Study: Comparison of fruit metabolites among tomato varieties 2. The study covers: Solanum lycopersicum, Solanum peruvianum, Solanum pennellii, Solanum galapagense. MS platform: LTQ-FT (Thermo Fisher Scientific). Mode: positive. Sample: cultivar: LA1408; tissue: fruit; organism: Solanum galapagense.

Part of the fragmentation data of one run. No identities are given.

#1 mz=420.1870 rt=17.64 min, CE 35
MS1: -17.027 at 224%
strong (>30%): 259.0461 270.7581 274.2408 295.0170 376.0699
medium (5-30%): 145.0858 162.9502 205.0110 217.0760 252.8686 276.9321 318.1614 351.2836 410.8399

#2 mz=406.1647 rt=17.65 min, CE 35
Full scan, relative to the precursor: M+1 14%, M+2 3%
strong (>30%): 259.1473
medium (5-30%): 388.1251
weak (<5%): 156.1992 179.0775 276.9733 285.0826 308.0877 313.0694

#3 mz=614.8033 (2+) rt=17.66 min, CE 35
strong (>30%): 448.1177 449.2052 596.2617
medium (5-30%): 292.8586 437.1240 450.4236 458.2701 501.3661 532.0264 540.7706 597.1741 597.8084 640.7331 736.3937

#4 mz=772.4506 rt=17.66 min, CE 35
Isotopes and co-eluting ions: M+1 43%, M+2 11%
strong (>30%): 754.4393
medium (5-30%): 592.4667
weak (<5%): 435.2685

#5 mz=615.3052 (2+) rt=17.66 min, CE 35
strong (>30%): 597.3717 736.9308
medium (5-30%): 405.8806 417.3359 450.2548 453.0781 524.9527 548.3972 555.5632 579.4051 596.7258 598.3265 603.0068 722.9374

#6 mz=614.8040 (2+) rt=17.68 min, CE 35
strong (>30%): 448.6061 449.4102 588.1206 596.3517
medium (5-30%): 347.2666 434.2775 450.2211 452.2520 452.8740 468.2849 499.3940 582.1931 597.3152 697.2823

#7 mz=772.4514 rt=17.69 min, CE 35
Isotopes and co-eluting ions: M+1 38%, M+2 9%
strong (>30%): 754.4381
medium (5-30%): 592.4432
weak (<5%): 435.2256

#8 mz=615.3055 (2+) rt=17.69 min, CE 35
strong (>30%): 450.2388 561.0110 579.4546 597.0975 600.5219 743.7762 760.9456
medium (5-30%): 374.4238 415.3547 495.3862 580.3724 597.8392 655.4288 856.7183

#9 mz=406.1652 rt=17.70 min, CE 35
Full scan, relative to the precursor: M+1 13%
strong (>30%): 259.1514
medium (5-30%): 277.0858 388.1563
weak (<5%): 156.1729 285.0216 308.1048 313.0285 331.1581

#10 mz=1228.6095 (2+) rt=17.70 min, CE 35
strong (>30%): 592.4816 1048.5427 1210.4791
medium (5-30%): 430.4772 754.4328
weak (<5%): 610.2676 772.2992 886.3772 916.2582 1066.4753 1078.4089 1096.3995

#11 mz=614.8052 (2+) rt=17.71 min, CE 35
strong (>30%): 449.2868 596.4013
medium (5-30%): 177.1885 383.2834 434.1572 448.1906 450.4462 480.7040 575.8246 597.2708 691.1485 743.1619 783.4338 809.1885

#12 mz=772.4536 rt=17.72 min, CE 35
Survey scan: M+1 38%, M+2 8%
strong (>30%): 754.3928
medium (5-30%): 592.4525
weak (<5%): 435.2993

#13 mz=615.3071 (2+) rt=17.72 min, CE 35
strong (>30%): 363.1102 406.2830 423.1431 430.2231 433.7956 448.5895 450.1979 483.2806 497.0353 553.4692 579.1801 597.2562 624.8807 633.7835

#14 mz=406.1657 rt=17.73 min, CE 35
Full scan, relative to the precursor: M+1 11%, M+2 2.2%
strong (>30%): 259.1699
medium (5-30%): 277.1219 388.2022
weak (<5%): 179.1391 210.2193 285.0235 308.1615 313.1152 331.1979

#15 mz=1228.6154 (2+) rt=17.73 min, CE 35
strong (>30%): 1048.4119 1210.4500
medium (5-30%): 430.4218 592.4442 754.5101
weak (<5%): 610.3926 772.3791 886.4523 916.5616 1066.3420 1078.4476 1096.4906

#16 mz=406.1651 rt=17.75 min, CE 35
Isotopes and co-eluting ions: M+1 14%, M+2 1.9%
strong (>30%): 259.1422
medium (5-30%): 277.0911 388.1653
weak (<5%): 156.1740 179.0806 284.9584 308.0843 313.2335 331.1427

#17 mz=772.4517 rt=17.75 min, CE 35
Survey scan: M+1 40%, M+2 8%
strong (>30%): 754.3945
medium (5-30%): 592.4155
weak (<5%): 435.2872 610.4521

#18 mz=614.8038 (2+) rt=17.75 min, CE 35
strong (>30%): 448.3050 449.3107 596.8630
medium (5-30%): 270.2628 383.0701 450.3267 452.4172 515.3238 551.6678 598.4432 781.6171 806.4656 982.2829 1038.7064

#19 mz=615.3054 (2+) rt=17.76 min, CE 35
strong (>30%): 597.2481
medium (5-30%): 233.2096 362.9500 449.4149 450.0739 452.7320 484.0163 561.2399 598.2661 601.8270 647.6069 813.5209 828.5274 856.7759

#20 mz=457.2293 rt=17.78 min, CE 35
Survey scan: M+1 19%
strong (>30%): 294.9820 439.1094
medium (5-30%): 163.1716 245.0338 271.0739 334.9031 351.0553 375.1066 410.9849 412.8451 420.4255 448.6791
weak (<5%): 165.0930 352.7270

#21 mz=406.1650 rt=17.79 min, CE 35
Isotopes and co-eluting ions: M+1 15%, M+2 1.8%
strong (>30%): 259.1415
medium (5-30%): 277.0412 388.1226
weak (<5%): 156.1509 179.0854 285.1025 308.1367 313.1754

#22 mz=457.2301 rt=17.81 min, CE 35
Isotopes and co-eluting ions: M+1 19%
strong (>30%): 295.0697 439.1930
medium (5-30%): 191.0800 262.1503 282.1623 309.7195 356.2747 358.1599 366.6642 367.2992 380.0532 407.7744 411.1724 438.4195

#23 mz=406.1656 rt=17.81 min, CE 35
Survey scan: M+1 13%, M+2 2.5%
strong (>30%): 259.1673
medium (5-30%): 277.1336 388.1075
weak (<5%): 156.1801 179.1346 285.0469 308.0990 313.0641 331.1499

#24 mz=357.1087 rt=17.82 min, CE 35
strong (>30%): 163.0695 164.0585 165.0516
weak (<5%): 145.1475 146.1772 147.0984 339.0883

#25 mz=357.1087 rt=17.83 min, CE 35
strong (>30%): 163.0723 164.0818 165.0831
medium (5-30%): 145.0530
weak (<5%): 117.1502 146.0230 147.0620

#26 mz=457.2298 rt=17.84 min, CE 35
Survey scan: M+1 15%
strong (>30%): 213.1281 295.1103 342.2330 410.8906 439.0229 440.1086 447.8118
medium (5-30%): 149.0938 164.1765 326.0786 368.1074 375.7779 391.8336 443.2398

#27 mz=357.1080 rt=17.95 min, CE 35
strong (>30%): 163.0592 164.1042 165.0738
medium (5-30%): 112.1534 129.1645 283.2789 339.2836
weak (<5%): 117.0287 145.0339 146.1338 147.0903

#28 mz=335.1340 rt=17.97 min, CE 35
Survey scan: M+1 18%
strong (>30%): 159.1374 201.0982 215.1855
medium (5-30%): 141.0761 169.1129 187.1687 197.0870 233.0339 243.1913 299.1414 317.0777
weak (<5%): 97.0625 103.1133 171.1313

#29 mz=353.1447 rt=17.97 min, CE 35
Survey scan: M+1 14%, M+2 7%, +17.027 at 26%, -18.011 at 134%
strong (>30%): 308.0621 335.1028 336.2745
medium (5-30%): 163.0899 201.1277 207.0364 265.2668 282.1541 293.1722 299.3500 321.2580 325.2421 329.8001 344.7691

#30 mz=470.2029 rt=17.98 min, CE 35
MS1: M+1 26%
strong (>30%): 147.1597 308.1590
medium (5-30%): 162.1788 309.0792
weak (<5%): 262.2840 291.1859 424.2294

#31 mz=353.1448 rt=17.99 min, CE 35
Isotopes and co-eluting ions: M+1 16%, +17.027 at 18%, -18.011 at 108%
strong (>30%): 279.2617 308.0906
medium (5-30%): 208.2396 219.0184 233.2586 281.1665 317.3518 321.1652 335.3303 336.2744 344.1802
weak (<5%): 272.1762 281.7730 307.1603

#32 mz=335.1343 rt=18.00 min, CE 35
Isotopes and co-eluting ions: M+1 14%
strong (>30%): 159.1394 201.1046 215.0310
medium (5-30%): 97.1342 141.1081 169.1438 187.1880 197.0542 233.1418 243.0940 299.0686 317.1417
weak (<5%): 103.1307 171.1833

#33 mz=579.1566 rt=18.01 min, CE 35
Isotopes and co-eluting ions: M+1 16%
strong (>30%): 543.0590 560.8817
medium (5-30%): 355.0846 367.2955 373.1037 421.1072 441.1075 458.9657 465.1712 507.1201 524.9907 547.3256
weak (<5%): 422.9344 494.9929

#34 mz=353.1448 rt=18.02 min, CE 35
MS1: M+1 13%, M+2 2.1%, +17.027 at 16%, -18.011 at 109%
strong (>30%): 279.3428
medium (5-30%): 308.1154 335.4144 336.3079
weak (<5%): 147.1803 155.1959 162.9886 217.1920 239.2430 276.9581 296.7319 307.1313 311.1208 321.2271

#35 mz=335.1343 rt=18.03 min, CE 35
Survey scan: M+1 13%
strong (>30%): 159.1884 201.0420 215.0265
medium (5-30%): 97.1095 141.0417 169.1153 187.0669 197.0362 233.1529 243.2303 299.1792 317.1050
weak (<5%): 171.1547 219.1312

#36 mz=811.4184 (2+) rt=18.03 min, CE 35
strong (>30%): 680.2186 736.9848
medium (5-30%): 666.1978 680.9274 722.6825 723.4593 736.3604 788.3391 789.1193 793.9654 1164.4691 1165.4902 1166.5093 1222.5750

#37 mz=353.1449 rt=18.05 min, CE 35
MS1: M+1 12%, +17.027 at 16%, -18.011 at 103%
strong (>30%): 279.3461
medium (5-30%): 207.2274 208.2349 255.0956 307.9448 335.3734 336.2663
weak (<5%): 163.0957 277.1090 321.0067 322.0092 325.2271 338.1220 343.6861

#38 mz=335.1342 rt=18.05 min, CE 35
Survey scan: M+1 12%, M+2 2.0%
strong (>30%): 159.1164 201.1679 215.0813
medium (5-30%): 140.9723 169.0140 187.1118 197.1217 233.1025 243.1060 299.1331 317.1414
weak (<5%): 103.0844 171.1781 271.1240

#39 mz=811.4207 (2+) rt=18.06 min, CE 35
strong (>30%): 680.3811 736.9067
medium (5-30%): 666.2823 722.8751 728.1142 788.5320 1066.5135 1164.5585 1165.5173 1166.5173 1222.4987
weak (<5%): 793.7125 995.4604 1065.4210

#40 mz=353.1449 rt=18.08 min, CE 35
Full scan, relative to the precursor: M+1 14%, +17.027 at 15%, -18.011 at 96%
strong (>30%): 308.1471 335.3018 343.7315
medium (5-30%): 112.0504 155.1656 163.1013 217.2292 292.6863 307.1257 308.9853 315.0959 321.3296 336.2075 339.2706

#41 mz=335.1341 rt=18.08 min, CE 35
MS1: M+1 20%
strong (>30%): 159.1536 201.1678 215.1302
medium (5-30%): 141.0507 169.1093 187.0653 197.0847 233.1124 243.0472 299.1384 317.1235
weak (<5%): 97.0881 103.1025 271.1698

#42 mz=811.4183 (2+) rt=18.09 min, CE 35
strong (>30%): 680.4825 736.7634
medium (5-30%): 666.4770 679.7731 722.7885 723.4769 737.4730 788.2465 788.9725 793.6745 1066.4697 1164.5056 1165.5017 1222.5510

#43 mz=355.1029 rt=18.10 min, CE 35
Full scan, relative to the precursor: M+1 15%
strong (>30%): 163.0836
weak (<5%): 145.1149

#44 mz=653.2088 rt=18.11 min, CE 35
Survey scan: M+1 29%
strong (>30%): 609.3104
medium (5-30%): 309.1016 413.2320 472.3436 473.2685 538.3088 544.2296 567.0547 577.5553 592.7387 598.6071 607.2762 629.9288 635.4228

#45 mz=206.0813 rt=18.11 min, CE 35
strong (>30%): 159.8242 178.1957 188.1583 197.0866
medium (5-30%): 96.0810 110.0797 112.0005 118.1281 136.0105 147.1404 148.0900 164.1484 164.8818 191.1947

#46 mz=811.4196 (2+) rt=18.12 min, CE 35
strong (>30%): 680.2921 736.9687
medium (5-30%): 666.0591 666.7575 681.0013 722.9719 737.9040 788.2686 789.1030 793.6685 1066.4572 1164.5081 1165.5006
weak (<5%): 1222.5454

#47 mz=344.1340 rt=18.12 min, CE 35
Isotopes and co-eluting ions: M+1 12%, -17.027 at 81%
strong (>30%): 308.2762 326.2275
medium (5-30%): 165.0951 276.0783 327.2311
weak (<5%): 138.1311 147.1152 153.0627 248.3032 260.7505 264.2524 273.2749 282.3127 316.1783

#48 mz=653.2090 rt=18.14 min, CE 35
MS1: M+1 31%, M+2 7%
strong (>30%): 609.3033
medium (5-30%): 412.4705 472.3923 473.4185 489.2377 521.2477 538.3564 607.1523
weak (<5%): 327.2060 405.2280 567.3773 619.3574 634.4363 635.3476

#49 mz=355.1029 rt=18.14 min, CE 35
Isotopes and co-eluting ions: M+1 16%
strong (>30%): 163.0636
weak (<5%): 145.0995

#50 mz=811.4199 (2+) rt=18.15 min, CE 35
strong (>30%): 680.2128 736.7602 737.4658
medium (5-30%): 666.2448 681.0204 722.7765 728.0970 788.4878 793.6841 1066.5326 1164.4874 1165.5341 1166.6062 1222.6083

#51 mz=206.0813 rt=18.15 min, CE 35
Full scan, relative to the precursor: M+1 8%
strong (>30%): 175.8972 178.0247 188.1209 197.0574
medium (5-30%): 123.9319 128.0482 136.1674 140.0315 160.0419 162.0127 164.0667 169.0414 174.1784 183.0347

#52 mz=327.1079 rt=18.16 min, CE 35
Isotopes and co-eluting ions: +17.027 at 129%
strong (>30%): 165.1681 251.0064
medium (5-30%): 174.9191 215.0420 233.0123 245.0787 270.2762 283.1933 284.0755 309.1941
weak (<5%): 133.0783 228.0969 248.7974 272.9904

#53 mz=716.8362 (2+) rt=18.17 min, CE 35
strong (>30%): 583.1339 634.4226 699.4197 700.6351 816.5612 817.3353 1008.9673 1009.7798
medium (5-30%): 337.2999 604.3100 661.3046 673.1506 673.9020 844.9932

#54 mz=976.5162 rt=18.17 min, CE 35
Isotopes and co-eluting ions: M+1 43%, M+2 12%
strong (>30%): 634.3902
medium (5-30%): 574.3107 616.3712
weak (<5%): 557.4996 592.4160 605.1891 652.2808 916.4317

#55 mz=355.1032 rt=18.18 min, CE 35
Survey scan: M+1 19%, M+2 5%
strong (>30%): 163.0535
weak (<5%): 145.0484 281.2858 310.1460

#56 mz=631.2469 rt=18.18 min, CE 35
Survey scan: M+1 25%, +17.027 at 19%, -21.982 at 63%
strong (>30%): 351.3062 537.1791 613.8224
medium (5-30%): 247.7728 342.0776 387.2590 399.1797 417.1047 422.3792 451.1600 458.0722 562.1328 582.0776 585.2195

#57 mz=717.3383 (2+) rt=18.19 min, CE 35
strong (>30%): 517.1481 651.0970 674.8144 699.2641 816.6594 817.5617 825.7975 1009.1584 1010.0046
medium (5-30%): 481.1998 613.6145 676.0522 678.8473 872.6964

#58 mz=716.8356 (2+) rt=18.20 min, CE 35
strong (>30%): 229.1618 351.3914 355.4409 392.1947 490.2565 654.1726 663.2646 676.4184 698.1024 728.8839 816.6778 886.3511 1008.8627 1018.4328

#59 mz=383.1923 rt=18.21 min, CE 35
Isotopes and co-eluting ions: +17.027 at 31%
strong (>30%): 314.0683 314.9850
medium (5-30%): 352.3763 360.3200 365.1763 369.2935 374.1647
weak (<5%): 182.2174 251.0916 293.1605 336.9282 351.2738 361.2858 365.9876

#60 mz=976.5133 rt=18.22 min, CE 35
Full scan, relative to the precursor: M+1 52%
strong (>30%): 634.3713
medium (5-30%): 574.3940 616.3735
weak (<5%): 592.4632 605.2327 652.3939 754.3881 796.5031 916.4584 958.4223

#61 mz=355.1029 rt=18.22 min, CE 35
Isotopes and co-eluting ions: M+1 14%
strong (>30%): 163.1679
weak (<5%): 145.1292 310.0521 336.6979

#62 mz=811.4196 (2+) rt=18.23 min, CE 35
strong (>30%): 680.2608 736.7335 737.3833
medium (5-30%): 666.2517 680.9751 722.8517 728.1015 788.3160 789.0012 793.6537 1066.4336 1164.5001 1165.5183 1222.5509

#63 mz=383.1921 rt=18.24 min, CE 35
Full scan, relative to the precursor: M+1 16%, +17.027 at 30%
strong (>30%): 313.9285 315.0025
medium (5-30%): 293.2075 301.7902 337.0994 365.1935 374.2170
weak (<5%): 209.2095 295.0576 300.0491 311.0380 352.1979 367.8854 369.4437

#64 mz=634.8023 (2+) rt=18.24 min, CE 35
strong (>30%): 397.3231 415.2358 423.3039 574.3743 616.3259 617.1452
medium (5-30%): 221.0892 255.3528 439.0566 473.4168 474.1204 481.3255 603.5195 746.8314

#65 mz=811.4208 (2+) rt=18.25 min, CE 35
strong (>30%): 680.4484 736.8427
medium (5-30%): 666.2316 679.7546 722.8168 737.5466 788.4992 793.2890 794.0605 1066.4226 1164.6611 1165.5220 1166.5133 1222.5938

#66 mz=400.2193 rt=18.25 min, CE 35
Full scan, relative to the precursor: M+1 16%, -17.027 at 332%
strong (>30%): 295.0107 324.1779 382.0687
medium (5-30%): 162.9319 251.1042 258.9192 277.2279 297.8909 325.2919 339.9885 346.3772 351.1795 352.2376 375.0954

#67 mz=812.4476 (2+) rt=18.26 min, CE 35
strong (>30%): 632.3845 681.0691 737.1335 737.9058
medium (5-30%): 572.3589 667.0843 680.2277 723.6174 788.8074 789.4390 794.2524 1165.4729 1166.5173 1167.5560

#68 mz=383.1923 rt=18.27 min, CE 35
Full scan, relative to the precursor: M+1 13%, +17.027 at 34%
strong (>30%): 314.0986 315.0110
medium (5-30%): 293.1586 365.1547 374.1444
weak (<5%): 145.0840 209.0876 213.1152 247.1077 251.0771 295.0262 301.3671 337.1169 360.6778

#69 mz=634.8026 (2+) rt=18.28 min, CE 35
strong (>30%): 574.3283 616.2901 617.0720
medium (5-30%): 221.1136 386.2746 397.2592 423.1706 473.5527 520.0689 535.3550 535.9567 585.2603 622.3272 625.4720

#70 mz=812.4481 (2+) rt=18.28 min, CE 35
strong (>30%): 632.3080 681.1334 737.0623 737.9402
medium (5-30%): 572.3939 666.6585 680.3374 681.8762 723.9482 789.4267 794.6814 1165.5078 1166.5182 1167.5758

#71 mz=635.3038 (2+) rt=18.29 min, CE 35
strong (>30%): 617.0449
medium (5-30%): 221.1625 397.2452 415.2187 423.0952 473.2324 474.3112 486.3334 536.2031 549.2759 579.4867 620.0923 770.4564 871.3909

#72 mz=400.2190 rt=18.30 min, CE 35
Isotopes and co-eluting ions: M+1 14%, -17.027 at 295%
strong (>30%): 145.1019 251.0795 258.9937 294.8781 340.0651 382.1008
medium (5-30%): 238.2437 276.9061 297.8192 311.2451 352.0552 356.3540 368.0764 383.2395

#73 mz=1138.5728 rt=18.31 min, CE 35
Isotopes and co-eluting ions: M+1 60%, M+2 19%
strong (>30%): 958.4164 1078.4602
medium (5-30%): 574.3568 592.4688 916.4678 976.4874
weak (<5%): 545.2697 634.3572 652.4979 754.4252 796.5190 898.4818 940.5071 1120.4873

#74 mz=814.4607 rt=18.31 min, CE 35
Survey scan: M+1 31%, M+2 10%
strong (>30%): 574.2640 634.2303
medium (5-30%): 412.3040 454.3314 472.3063 605.4063
weak (<5%): 255.1986 395.3718 443.1710 557.3439 616.2836 632.3441 754.4854 796.4053

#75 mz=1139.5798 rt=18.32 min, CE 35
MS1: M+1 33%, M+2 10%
strong (>30%): 959.5369 1079.4102 1081.5615 1121.5615
medium (5-30%): 575.3093 593.5093 917.4030 958.5278 1010.5959 1078.4504
weak (<5%): 574.3148 592.3344 916.3429 977.3389

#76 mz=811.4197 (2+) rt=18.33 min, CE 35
strong (>30%): 680.2556 737.0803
medium (5-30%): 666.6824 680.9907 722.7953 736.4523 788.4942 793.5187 802.2316 1066.4578 1164.5791 1165.5708 1166.6056 1222.5383

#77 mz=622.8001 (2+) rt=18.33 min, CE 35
strong (>30%): 430.1185 604.1087
medium (5-30%): 268.1862 411.1591 431.1559 605.2584
weak (<5%): 250.1850 269.2430 439.0942 460.1234 461.3022 587.3386 591.0904 611.3068

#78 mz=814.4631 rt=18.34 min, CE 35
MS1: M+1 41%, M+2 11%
strong (>30%): 634.2960
medium (5-30%): 412.3022 472.4451 574.4124 605.1346 754.3979
weak (<5%): 255.3214 273.2796 395.4315 443.1368 454.4561 557.4078 616.3187 652.4266

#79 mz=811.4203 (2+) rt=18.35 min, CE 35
strong (>30%): 680.2428 736.9608
medium (5-30%): 666.1920 681.0075 722.8212 728.1220 737.9763 788.5738 793.6663 1066.5273 1164.6633 1165.5657 1166.5566 1222.5787

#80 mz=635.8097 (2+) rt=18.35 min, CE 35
strong (>30%): 221.1803 387.1487 423.2438 474.4069 575.4708 581.0751 603.3980 617.3509
medium (5-30%): 224.9854 351.3336 395.2360 397.1961 415.2687 545.0257

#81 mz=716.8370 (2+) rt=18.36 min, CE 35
strong (>30%): 440.3823 698.3092 698.9396
medium (5-30%): 530.0863 576.0277 617.9612 620.4312 638.2803 639.4269 666.6854 694.6162 750.6180 772.2460 888.7158

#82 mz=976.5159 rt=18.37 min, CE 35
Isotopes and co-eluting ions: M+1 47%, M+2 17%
strong (>30%): 574.3806 634.4445
medium (5-30%): 435.2834 557.3569 605.2460 616.4321 796.4922 916.4474
weak (<5%): 545.2581 592.3573 652.3593 754.4831 814.4916 958.5443

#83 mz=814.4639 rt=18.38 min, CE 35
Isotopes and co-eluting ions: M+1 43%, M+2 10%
strong (>30%): 634.4955
medium (5-30%): 574.3179 605.2470 633.8946
weak (<5%): 412.2678 435.1906 472.3149 557.3522 616.3716 652.4703 754.3842

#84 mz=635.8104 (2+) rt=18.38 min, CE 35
strong (>30%): 575.3354 617.3708
medium (5-30%): 221.1665 225.1306 369.2496 387.1275 397.3390 415.2101 423.2208 474.3630 581.1736 603.3176 618.4140
weak (<5%): 333.3348

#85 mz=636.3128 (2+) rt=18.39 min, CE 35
strong (>30%): 576.4747 618.3237
medium (5-30%): 416.2368 575.5311 803.4158
weak (<5%): 255.1497 256.1256 387.4561 388.2886 474.1136 574.3074 592.2370 600.1285 607.2325

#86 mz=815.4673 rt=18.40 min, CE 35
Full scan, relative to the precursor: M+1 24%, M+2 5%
strong (>30%): 635.4053
medium (5-30%): 575.3896 606.3215 634.5259
weak (<5%): 435.2692 436.2794 557.3344 558.4420 574.3880 605.2914 617.3727 653.2656 755.3547

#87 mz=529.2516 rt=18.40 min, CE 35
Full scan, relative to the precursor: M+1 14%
strong (>30%): 210.9757 368.3995 421.6832 423.3073 430.0011 437.1711 458.9031 463.1190 473.0611 480.8895 482.3235 485.0184 492.5078 515.6686

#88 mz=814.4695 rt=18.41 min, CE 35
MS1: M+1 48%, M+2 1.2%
strong (>30%): 634.3281
medium (5-30%): 574.3548 605.1845
weak (<5%): 435.3370 557.3044 616.4081 652.3328 754.3110

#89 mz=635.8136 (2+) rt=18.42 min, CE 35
strong (>30%): 575.3411 617.4023
medium (5-30%): 256.2759 606.3963 618.4316
weak (<5%): 255.2160 387.3619 395.4042 435.2352 436.2795 473.1366 474.2384 558.3555 574.4343

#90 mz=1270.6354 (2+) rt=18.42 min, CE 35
strong (>30%): 1090.4518
weak (<5%): 1072.5907 1210.4448 1252.5271

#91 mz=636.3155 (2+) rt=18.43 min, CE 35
strong (>30%): 576.4017 618.4939
medium (5-30%): 255.2709 256.2376 575.3063 617.8275
weak (<5%): 257.2628 398.4412 475.4280 478.1715 545.7349 559.5671 607.1785 760.4132
